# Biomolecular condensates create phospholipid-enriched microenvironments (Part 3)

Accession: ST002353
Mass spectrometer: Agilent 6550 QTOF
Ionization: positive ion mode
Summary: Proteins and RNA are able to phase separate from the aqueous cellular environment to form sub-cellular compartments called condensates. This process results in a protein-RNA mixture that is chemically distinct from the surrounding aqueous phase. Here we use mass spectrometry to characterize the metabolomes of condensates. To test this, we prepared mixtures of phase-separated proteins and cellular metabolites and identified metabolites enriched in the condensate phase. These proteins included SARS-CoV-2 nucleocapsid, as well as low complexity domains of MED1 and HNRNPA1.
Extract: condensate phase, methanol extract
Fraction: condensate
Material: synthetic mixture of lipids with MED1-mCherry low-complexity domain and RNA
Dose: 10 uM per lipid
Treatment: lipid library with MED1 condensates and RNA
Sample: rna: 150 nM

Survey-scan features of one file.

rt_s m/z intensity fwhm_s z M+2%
1554 241.143 9.0e3 6 - -
1554 278.261 7.6e3 11 - -
1554 260.151 6.4e3 9 - -
1555 331.094 3.9e4 21 - -
1555 420.330 2.1e4 58 - -
1555 195.169 1.3e4 23 - -
1555 243.166 9.0e3 12 - -
1555 119.082 8.5e3 21 - -
1555 298.198 8.4e3 22 - -
1555 301.137 5.9e3 10 - -
1555 242.213 5.2e3 10 - -
1557 265.248 3.4e4 24 - -
1557 371.253 2.6e4 17 - -
1557 255.153 2.2e4 23 - -
1557 255.227 2.2e4 17 - -
1557 175.106 1.7e4 23 - -
1557 283.261 1.4e4 12 - -
1557 198.151 1.2e4 17 - -
1557 261.179 1.1e4 24 - -
1557 256.258 8.6e3 14 - -
1557 57.066 7.8e3 11 - -
1557 193.153 7.2e3 6 - -
1557 105.029 7.1e3 15 - -
1557 149.091 6.4e3 8 - -
1557 317.078 6.3e3 11 - -
1558 249.179 3.9e4 17 - -
1558 347.176 3.4e4 18 - -
1558 282.239 1.4e4 17 - -
1558 275.161 1.3e4 21 - -
1558 275.231 1.3e4 12 - -
1558 281.204 9.7e3 17 - -
1558 122.091 9.5e3 17 - -
1558 191.137 9.4e3 17 - -
1558 270.138 9.2e3 20 - -
1558 167.065 8.9e3 17 - -
1558 385.258 8.9e3 13 - -
1558 159.097 8.5e3 13 - -
1558 273.177 7.9e3 15 - -
1559 267.118 4.0e4 17 - -
1559 219.168 3.1e4 17 - -
1559 227.155 2.7e4 18 - -
1559 163.070 2.4e4 17 - -
1559 241.211 2.3e4 17 - -
1559 259.194 1.9e4 14 - -
1559 303.195 1.9e4 17 - -
1559 314.091 1.8e4 23 - -
1559 339.226 1.6e4 9 - -
1559 193.117 1.6e4 17 - -
1559 123.075 1.4e4 17 - -
1559 239.193 1.3e4 17 - -
1559 358.219 1.3e4 24 - -
1559 227.123 1.3e4 9 - -
1559 201.106 1.3e4 17 - -
1559 264.238 1.2e4 14 - -
1559 38.958 1.1e4 13 - -
1559 210.151 9.3e3 15 - -
1559 217.153 9.0e3 17 - -
1559 233.110 8.8e3 22 - -
1559 181.080 8.8e3 21 - -
1559 139.106 8.5e3 6 - -
1559 123.112 6.9e3 22 - -
1559 263.159 6.4e3 15 - -
1559 381.234 6.4e3 6 - -
1559 215.089 6.1e3 11 - -
1559 199.128 6.1e3 10 - -
1561 291.191 5.9e4 24 - -
1561 165.049 5.0e4 17 - -
1561 215.123 3.9e4 17 - -
1561 296.212 3.7e4 17 - -
1561 155.065 3.4e4 17 - -
1561 333.159 3.1e4 21 - -
1561 107.044 3.0e4 17 - -
1561 285.165 2.9e4 17 - -
1561 210.187 2.1e4 17 - -
1561 187.091 2.1e4 17 - -
1561 267.189 1.9e4 24 - -
1561 123.039 1.8e4 17 - -
1561 153.086 1.7e4 22 - -
1561 213.107 1.6e4 23 - -
1561 171.096 1.6e4 17 - -
1561 210.115 1.6e4 21 - -
1561 279.263 1.5e4 24 - -
1561 247.221 1.4e4 24 - -
1561 245.183 1.4e4 17 - -
1561 163.105 1.2e4 17 - -
1561 266.178 1.2e4 17 - -
1561 179.137 1.1e4 21 - -
1561 211.199 9.9e3 31 - -
1561 268.157 9.6e3 25 - -
1561 207.133 9.6e3 30 - -
1561 255.188 9.0e3 17 - -
1561 185.112 8.8e3 22 - -
1561 344.210 8.6e3 15 - -
1561 305.265 8.4e3 20 - -
1561 317.052 8.1e3 18 - -
1561 300.161 8.1e3 20 - -
1561 267.261 7.8e3 12 - -
1561 150.022 7.6e3 20 - -
1561 285.130 7.5e3 20 - -
1561 322.290 7.0e3 14 - -
